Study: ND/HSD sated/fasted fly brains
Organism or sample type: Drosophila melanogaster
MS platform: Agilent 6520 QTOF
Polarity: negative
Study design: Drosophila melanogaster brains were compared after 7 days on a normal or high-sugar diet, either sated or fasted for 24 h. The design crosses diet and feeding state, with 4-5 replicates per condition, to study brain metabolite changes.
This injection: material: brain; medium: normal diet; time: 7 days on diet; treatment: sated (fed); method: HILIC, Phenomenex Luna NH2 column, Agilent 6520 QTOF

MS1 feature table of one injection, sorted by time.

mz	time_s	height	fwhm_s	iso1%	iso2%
366.985	1124	1.4e3	7	-	-
313.054	1124	7.2e2	7	-	-
503.959	1126	1.5e3	12	-	-
425.982	1126	1.3e3	11	-	-
365.987	1127	1.1e3	8	-	-
152.932	1127	8.0e2	6	-	-
305.081	1127	6.9e2	8	-	-
58.031	1128	8.6e2	10	-	-
176.981	1128	8.0e2	21	-	-
171.136	1128	7.2e2	8	-	-
71.015	1129	2.1e3	10	-	-
132.032	1130	2.4e3	11	-	-
369.985	1130	1.1e3	9	-	-
144.066	1130	9.8e2	9	-	-
393.051	1130	8.9e2	6	-	-
189.058	1130	7.5e2	11	-	-
218.003	1131	9.9e2	8	-	-
257.921	1131	8.9e2	4	-	-
130.155	1132	1.4e3	10	-	-
387.043	1132	1.3e3	6	-	-
210.914	1132	8.5e2	9	-	-
112.041	1133	2.4e3	10	-	-
233.978	1133	7.6e2	8	-	-
270.879	1133	7.2e2	10	-	-
207.069	1134	2.2e3	36	-	-
122.968	1134	8.7e2	5	-	-
176.930	1134	8.6e2	19	-	-
192.903	1134	7.9e2	16	-	-
996.011	1136	1.4e3	124	-	-
956.976	1136	1.1e3	35	-	-
177.046	1136	8.1e2	8	-	-
397.869	1137	7.7e2	5	-	-
259.924	1139	7.9e2	6	-	-
984.002	1140	7.1e2	51	-	-
329.045	1142	1.9e3	5	-	-
155.963	1142	1.8e3	5	-	-
255.250	1142	1.2e3	5	-	-
396.968	1142	1.0e3	4	-	-
98.968	1142	9.9e2	5	-	-
150.953	1142	7.5e2	4	-	-
